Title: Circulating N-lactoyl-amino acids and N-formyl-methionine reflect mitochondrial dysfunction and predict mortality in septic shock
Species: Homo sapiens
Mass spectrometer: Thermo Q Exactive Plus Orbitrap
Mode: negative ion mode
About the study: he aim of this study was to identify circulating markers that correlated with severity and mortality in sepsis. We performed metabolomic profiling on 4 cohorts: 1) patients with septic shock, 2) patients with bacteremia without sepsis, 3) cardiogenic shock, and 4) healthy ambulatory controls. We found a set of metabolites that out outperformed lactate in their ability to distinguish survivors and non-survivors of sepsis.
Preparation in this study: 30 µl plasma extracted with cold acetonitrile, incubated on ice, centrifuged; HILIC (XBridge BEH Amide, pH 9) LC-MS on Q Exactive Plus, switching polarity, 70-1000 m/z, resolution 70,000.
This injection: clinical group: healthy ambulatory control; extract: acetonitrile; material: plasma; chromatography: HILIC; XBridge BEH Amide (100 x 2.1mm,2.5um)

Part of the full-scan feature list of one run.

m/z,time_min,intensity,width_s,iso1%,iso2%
190.072,4.24,1.1e5,4,-,-
115.921,4.24,1.1e5,6,-,-
245.111,4.24,1.0e5,5,-,-
173.057,4.24,8.8e4,5,-,-
225.113,4.24,7.9e4,5,-,-
126.031,4.24,7.9e4,9,-,-
133.031,4.24,7.6e4,8,-,-
157.087,4.24,7.5e4,19,-,-
76.959,4.24,3.9e4,29,-,-
231.068,4.24,2.9e4,10,-,-
194.906,4.26,3.5e5,25,-,-
170.080,4.26,2.4e5,7,-,-
283.164,4.26,1.9e5,5,-,-
92.006,4.26,1.7e5,11,-,-
252.083,4.26,1.6e5,6,-,-
98.967,4.26,1.3e5,25,-,-
270.049,4.26,9.5e4,5,-,-
185.043,4.26,9.4e4,6,-,-
226.075,4.26,8.6e4,5,-,-
294.094,4.26,8.5e4,5,-,-
228.064,4.26,8.0e4,5,-,-
102.064,4.26,7.3e4,52,-,-
229.048,4.26,6.4e4,8,-,-
128.072,4.26,5.8e4,10,-,-
214.070,4.26,5.3e4,5,-,-
195.075,4.26,5.0e4,5,-,-
173.082,4.26,4.8e4,8,-,-
215.066,4.26,4.7e4,7,-,-
250.982,4.26,4.7e4,11,-,-
127.040,4.26,4.7e4,8,-,-
334.086,4.26,4.4e4,6,-,-
272.883,4.26,3.2e4,6,-,-
233.078,4.28,5.5e5,7,-,-
143.046,4.28,3.9e5,6,-,-
541.265,4.28,3.4e5,6,31,-
296.073,4.28,2.3e5,7,-,-
119.045,4.28,8.5e4,11,-,-
171.103,4.28,6.0e4,51,-,-
125.036,4.28,5.4e4,20,-,-
125.900,4.28,3.4e4,15,-,-
107.025,4.28,2.9e4,29,-,-
75.009,4.30,6.6e5,9,-,-
91.051,4.30,5.3e5,6,-,-
103.015,4.30,2.6e5,5,-,-
172.958,4.30,2.5e5,7,-,-
152.033,4.30,1.0e5,4,-,-
317.039,4.30,7.1e4,8,-,-
99.958,4.30,5.6e4,12,-,-
157.050,4.30,5.1e4,11,-,-
154.947,4.30,3.8e4,5,-,-
183.041,4.30,3.6e4,14,-,-
153.030,4.32,4.2e5,7,-,-
253.108,4.32,3.6e5,6,20,-
265.044,4.32,3.0e5,7,-,-
301.021,4.32,2.9e5,7,12,36
306.058,4.32,1.5e5,6,-,-
327.024,4.32,1.4e5,6,-,-
158.046,4.32,1.3e5,5,-,-
325.065,4.32,1.2e5,7,-,-
328.040,4.32,1.0e5,6,-,-
487.131,4.32,8.2e4,5,-,-
183.006,4.32,7.2e4,7,-,-
122.025,4.32,7.1e4,37,-,-
110.025,4.32,6.9e4,50,-,-
347.047,4.32,5.2e4,6,-,-
327.045,4.32,4.8e4,5,-,-
279.039,4.32,4.3e4,5,-,-
238.093,4.32,3.1e4,13,-,-
427.085,4.34,2.6e5,4,-,-
175.018,4.34,2.5e5,5,-,-
449.068,4.34,1.3e5,5,-,-
112.999,4.34,7.9e4,31,-,-
118.041,4.34,6.4e4,23,-,-
407.068,4.34,6.3e4,6,-,-
300.930,4.34,5.0e4,7,-,-
279.233,4.34,4.4e4,49,-,-
197.969,4.34,3.5e4,7,-,-
389.021,4.36,5.6e5,6,10,-
240.975,4.36,4.3e5,9,-,-
139.026,4.36,3.7e5,10,-,-
97.005,4.36,2.8e5,10,-,-
96.021,4.36,2.4e5,9,-,-
204.998,4.36,2.2e5,7,-,-
367.039,4.36,2.0e5,6,-,-
265.019,4.36,1.8e5,10,-,-
242.972,4.36,1.3e5,9,-,-
446.980,4.36,1.1e5,6,-,-
254.080,4.36,1.0e5,4,-,-
347.022,4.36,9.8e4,10,-,-
267.994,4.36,9.2e4,9,-,-
300.952,4.36,8.4e4,6,-,-
298.933,4.36,7.6e4,7,-,-
268.991,4.36,7.5e4,9,-,-
369.004,4.36,7.3e4,9,-,-
161.008,4.36,6.4e4,9,-,-
308.983,4.36,6.2e4,7,-,-
84.029,4.36,5.6e4,51,-,-
304.016,4.36,4.7e4,10,-,-
287.001,4.36,4.7e4,9,-,-
404.995,4.36,4.5e4,5,-,-
243.995,4.36,4.2e4,9,-,-
90.992,4.36,4.0e4,10,-,-
448.977,4.36,4.0e4,5,-,-
106.986,4.36,3.6e4,7,-,-
301.953,4.36,3.0e4,6,-,-
161.992,4.36,3.0e4,9,-,-
117.056,4.38,3.8e5,7,-,-
146.046,4.38,3.7e5,6,-,-
98.949,4.38,3.5e5,5,-,-
184.013,4.38,2.8e5,9,-,-
220.063,4.38,1.9e5,10,-,-
100.946,4.38,1.0e5,5,-,-
322.978,4.38,8.0e4,10,-,-
325.040,4.38,6.5e4,6,-,-
122.000,4.38,5.9e4,11,-,-
344.959,4.38,5.7e4,15,-,-
216.056,4.38,5.2e4,6,-,-
226.980,4.38,5.1e4,7,-,-
429.025,4.38,4.9e4,9,-,-
404.981,4.38,4.3e4,11,-,-
186.987,4.38,4.3e4,9,-,-
390.986,4.38,3.8e4,10,-,-
219.951,4.38,3.2e4,6,-,-
154.062,4.38,3.1e4,13,-,-
426.962,4.38,3.0e4,10,-,-
216.088,4.40,2.6e5,6,-,-
217.052,4.40,1.7e5,10,-,-
176.994,4.40,1.1e5,10,-,-
247.063,4.40,1.0e5,4,-,-
201.038,4.40,7.7e4,7,-,-
144.030,4.40,7.3e4,11,-,-
159.028,4.40,6.0e4,9,-,-
219.066,4.40,5.5e4,10,-,-
223.009,4.40,4.9e4,11,-,-
195.906,4.40,4.7e4,23,-,-
244.094,4.40,4.3e4,5,-,-
222.013,4.40,3.9e4,10,-,-
178.991,4.40,3.3e4,6,-,-
318.997,4.40,3.1e4,7,-,-
235.072,4.40,3.0e4,7,-,-
324.975,4.40,2.7e4,7,-,-
138.023,4.42,5.0e5,6,-,-
158.082,4.42,3.2e5,7,-,-
219.078,4.42,2.0e5,9,-,-
143.071,4.42,8.2e4,22,-,-
415.198,4.42,4.2e4,7,-,-
228.064,4.42,3.9e4,5,-,-
224.934,4.42,3.7e4,21,-,-
116.934,4.42,3.0e4,45,-,-
212.090,4.44,5.3e5,7,9,-
170.080,4.44,2.4e5,6,-,-
131.084,4.44,1.8e5,7,-,-
188.046,4.44,1.7e5,6,-,-
283.164,4.44,1.1e5,5,-,-
252.083,4.44,1.0e5,6,-,-
156.965,4.44,7.5e4,29,-,-
214.070,4.44,6.1e4,6,-,-
174.077,4.44,5.6e4,4,-,-
213.088,4.44,5.6e4,5,-,-
110.036,4.44,4.5e4,43,-,-
195.064,4.44,4.3e4,5,-,-
227.005,4.44,3.1e4,32,-,-
233.155,4.44,3.0e4,8,-,-
180.926,4.44,2.9e4,18,-,-
146.082,4.46,2.3e5,6,-,-
172.062,4.46,8.9e4,5,-,-
220.029,4.46,7.3e4,8,-,-
234.976,4.46,6.8e4,51,-,-
345.016,4.46,6.1e4,16,-,-
186.030,4.46,5.1e4,5,-,-
174.041,4.46,4.1e4,19,-,-
215.065,4.46,4.0e4,6,-,-
195.075,4.46,3.5e4,6,-,-
142.087,4.46,3.3e4,5,-,-
156.998,4.46,3.0e4,38,-,-
344.932,4.46,2.7e4,9,-,-
99.045,4.46,2.6e4,24,-,-
143.916,4.46,2.6e4,12,-,-
116.972,4.48,4.1e5,31,-,-
161.065,4.48,2.8e5,6,-,-
152.996,4.48,2.0e5,4,-,-
204.971,4.48,1.9e5,19,-,-
181.037,4.48,1.6e5,5,-,-
118.969,4.48,1.4e5,29,-,-
222.937,4.48,1.1e5,25,-,-
328.984,4.48,1.0e5,18,-,-
262.955,4.48,7.6e4,23,-,-
220.945,4.48,7.2e4,17,-,-
182.043,4.48,6.8e4,5,-,-
238.968,4.48,5.4e4,21,-,-
304.940,4.48,5.3e4,17,-,-
320.971,4.48,5.3e4,15,-,-
270.943,4.48,4.7e4,21,-,-
253.119,4.48,4.6e4,5,-,-
368.977,4.48,4.3e4,12,-,-
302.948,4.48,4.1e4,15,-,-
416.128,4.48,4.1e4,12,-,-
262.929,4.48,4.1e4,12,-,-
410.988,4.48,3.8e4,18,-,-
188.939,4.48,3.4e4,7,-,-
158.962,4.48,2.8e4,21,-,-
124.002,4.50,2.9e5,43,-,-
189.067,4.50,2.6e5,8,-,-
171.041,4.50,1.6e5,6,-,-
218.020,4.50,6.6e4,5,-,-
282.156,4.50,5.8e4,5,-,-
88.996,4.50,3.2e4,12,-,-
280.104,4.50,3.1e4,14,-,-
204.913,4.50,2.9e4,12,-,-
238.911,4.50,2.8e4,24,-,-
362.982,4.50,2.5e4,6,-,-
144.067,4.52,8.2e5,6,-,-
116.929,4.52,6.1e5,18,-,-
85.005,4.52,5.5e5,65,-,-
133.051,4.52,4.8e5,5,-,-
283.078,4.52,3.9e5,7,8,-
93.046,4.52,3.0e5,6,-,-
211.082,4.52,1.8e5,7,-,-
220.083,4.52,8.2e4,13,-,-
252.089,4.52,5.6e4,5,-,-
249.079,4.52,5.5e4,6,-,-
255.035,4.52,4.4e4,10,-,-
198.976,4.52,4.0e4,26,-,-
194.067,4.52,3.9e4,5,-,-
264.086,4.52,3.7e4,5,-,-
196.983,4.52,3.2e4,25,-,-
74.025,4.54,7.4e5,6,-,-
84.951,4.54,5.4e5,18,-,-
300.112,4.54,3.7e5,8,7,-
304.044,4.54,1.5e5,6,-,-
415.125,4.54,1.5e5,16,-,-
138.017,4.54,1.5e5,6,-,-
287.068,4.54,1.3e5,5,-,-
220.020,4.54,1.2e5,4,-,-
173.994,4.54,1.1e5,5,-,-
198.038,4.54,1.0e5,5,-,-
200.043,4.54,8.7e4,13,-,-
157.037,4.54,7.2e4,15,-,-
117.929,4.54,7.1e4,28,-,-
337.125,4.54,6.9e4,4,-,-
352.043,4.54,6.1e4,6,-,-
100.946,4.54,5.8e4,7,-,-
253.987,4.54,5.0e4,5,-,-
233.057,4.54,3.9e4,11,-,-
176.056,4.54,3.7e4,8,-,-
437.106,4.54,3.6e4,12,-,-
306.041,4.54,3.6e4,6,-,-
193.035,4.54,3.1e4,10,-,-
114.031,4.54,2.5e4,10,-,-
230.047,4.56,5.7e5,7,9,-
319.077,4.56,4.8e5,6,11,-
206.002,4.56,4.3e5,6,-,-
188.036,4.56,4.0e5,8,-,-
142.051,4.56,3.4e5,8,9,-
199.059,4.56,3.1e5,12,-,-
173.057,4.56,2.6e5,11,-,-
233.021,4.56,2.3e5,7,-,-
100.041,4.56,2.1e5,11,-,-
207.999,4.56,1.4e5,7,-,-
270.039,4.56,1.4e5,7,-,-
279.089,4.56,1.3e5,7,-,-
155.046,4.56,1.3e5,10,-,-
120.996,4.56,1.2e5,5,-,-
322.009,4.56,1.2e5,7,-,-
232.026,4.56,9.3e4,6,-,-
312.050,4.56,8.4e4,6,-,-
336.011,4.56,5.5e4,6,-,-
149.041,4.56,5.2e4,10,-,-
394.053,4.56,4.5e4,6,-,-
135.971,4.56,4.2e4,38,-,-
288.006,4.56,3.2e4,5,-,-
278.093,4.56,3.1e4,5,-,-
155.033,4.56,3.0e4,5,-,-
89.053,4.56,2.7e4,12,-,-
197.093,4.56,2.6e4,23,-,-
178.062,4.56,2.5e4,24,-,-
102.020,4.58,6.9e5,8,-,-
222.098,4.58,5.4e5,6,-,-
260.023,4.58,4.8e5,8,12,-
145.014,4.58,3.8e5,6,-,-
260.072,4.58,2.8e5,6,-,-
282.005,4.58,2.2e5,8,-,-
82.030,4.58,2.0e5,8,-,-
371.149,4.58,2.0e5,7,-,-
285.094,4.58,1.9e5,5,-,-
223.020,4.58,1.7e5,23,-,-
173.026,4.58,1.1e5,6,-,-
365.120,4.58,9.0e4,5,-,-
322.040,4.58,7.3e4,6,-,-
340.125,4.58,7.1e4,11,-,-
194.046,4.58,5.9e4,5,-,-
290.068,4.58,5.4e4,6,-,-
364.009,4.58,4.3e4,6,-,-
280.979,4.58,4.2e4,25,-,-
223.050,4.58,3.0e4,14,-,-
297.979,4.58,2.6e4,6,-,-
255.087,4.60,5.6e5,5,-,-
181.009,4.60,5.2e5,25,-,-
246.981,4.60,3.1e5,22,-,-
132.997,4.60,1.5e5,8,-,-
263.012,4.60,1.4e5,22,-,-
259.013,4.60,1.1e5,4,-,-
286.974,4.60,9.0e4,19,-,-
372.097,4.60,9.0e4,5,-,-
305.023,4.60,9.0e4,18,-,-
132.030,4.60,8.3e4,10,-,-
324.094,4.60,6.0e4,8,-,-
196.994,4.60,5.2e4,17,-,-
140.035,4.60,3.6e4,40,-,-
113.047,4.60,2.6e4,11,-,-
369.134,4.62,4.6e5,11,15,-
156.053,4.62,2.4e5,12,-,-
157.025,4.62,1.4e5,4,-,-
215.104,4.62,1.3e5,10,-,-
113.036,4.62,1.1e5,10,-,-
147.066,4.62,8.6e4,7,-,-
299.098,4.62,4.1e4,6,-,-
365.135,4.62,3.6e4,5,-,-
136.052,4.62,3.3e4,34,-,-
152.006,4.62,3.3e4,11,-,-
116.018,4.62,2.8e4,16,-,-
114.980,4.62,2.7e4,5,-,-
125.900,4.62,2.5e4,11,-,-
179.056,4.64,7.2e5,6,-,-
99.007,4.64,6.2e5,19,-,-
94.981,4.64,3.6e5,8,-,-
141.067,4.64,2.4e5,6,-,-
100.986,4.64,2.1e5,16,-,-
334.127,4.64,1.8e5,5,-,-
244.032,4.64,1.8e5,5,-,-
178.072,4.64,1.5e5,6,-,-
286.079,4.64,1.4e5,5,-,-
164.978,4.64,1.1e5,7,-,-
326.125,4.64,9.9e4,7,-,-
182.989,4.64,9.3e4,7,-,-
142.996,4.64,8.7e4,7,-,-
152.048,4.64,7.1e4,7,-,-
187.109,4.64,6.9e4,5,-,-
144.975,4.64,6.7e4,6,-,-
185.076,4.64,6.1e4,7,-,-
296.099,4.64,5.9e4,8,-,-
76.970,4.64,5.2e4,8,-,-
339.110,4.64,3.8e4,10,-,-
180.952,4.64,3.8e4,18,-,-
160.007,4.64,3.6e4,5,-,-
80.012,4.64,3.5e4,28,-,-
118.051,4.64,3.3e4,5,-,-
113.061,4.64,3.1e4,26,-,-
103.004,4.66,6.3e5,32,-,-
154.062,4.66,4.5e5,5,-,-
102.056,4.66,1.9e5,7,-,-
202.109,4.66,1.9e5,6,-,-
283.030,4.66,1.6e5,5,-,-
198.114,4.66,1.1e5,5,-,-
173.093,4.66,9.7e4,5,-,-
332.145,4.66,9.4e4,6,-,-
217.119,4.66,8.5e4,7,-,-
262.112,4.66,8.2e4,6,-,-
331.071,4.66,7.7e4,8,-,-
145.062,4.66,7.2e4,6,-,-
188.083,4.66,5.3e4,11,-,-
159.078,4.66,4.2e4,5,-,-
127.051,4.66,3.5e4,18,-,-
192.088,4.66,3.5e4,10,-,-
325.077,4.66,3.2e4,11,-,-
195.051,4.66,3.1e4,11,-,-
165.041,4.66,3.0e4,16,-,-
306.138,4.68,3.1e5,7,19,27
342.115,4.68,2.0e5,5,-,-
366.159,4.68,8.0e4,8,-,-
138.020,4.68,3.3e4,30,-,-
153.017,4.68,2.7e4,6,-,-
215.994,4.68,2.6e4,23,-,-
233.155,4.68,2.4e4,13,-,-
226.058,4.70,2.3e5,8,-,-
266.014,4.70,2.2e5,7,-,-
469.056,4.70,2.2e5,9,-,-
286.017,4.70,2.2e5,5,-,-
112.015,4.70,1.8e5,6,-,-
244.006,4.70,1.5e5,6,-,-
346.038,4.70,1.2e5,6,-,-
368.020,4.70,1.1e5,8,-,-
77.016,4.70,8.6e4,11,-,-
198.000,4.70,4.7e4,9,-,-
301.991,4.70,4.4e4,9,-,-
261.972,4.70,3.6e4,9,-,-
504.132,4.72,2.4e5,7,16,-
283.078,4.72,8.5e4,7,-,-
142.087,4.72,6.7e4,6,-,-
189.077,4.72,6.3e4,5,-,-
287.976,4.72,3.8e4,5,-,-
914.174,4.72,3.4e4,5,-,-
182.024,4.74,7.8e5,12,-,-
182.115,4.74,2.1e5,12,-,-
267.010,4.74,1.2e5,11,-,-
709.153,4.74,5.2e4,6,-,-
297.146,4.74,4.5e4,6,-,-
94.972,4.74,2.8e4,20,-,-
222.135,4.76,7.5e5,9,9,-
673.192,4.76,4.1e5,5,26,-
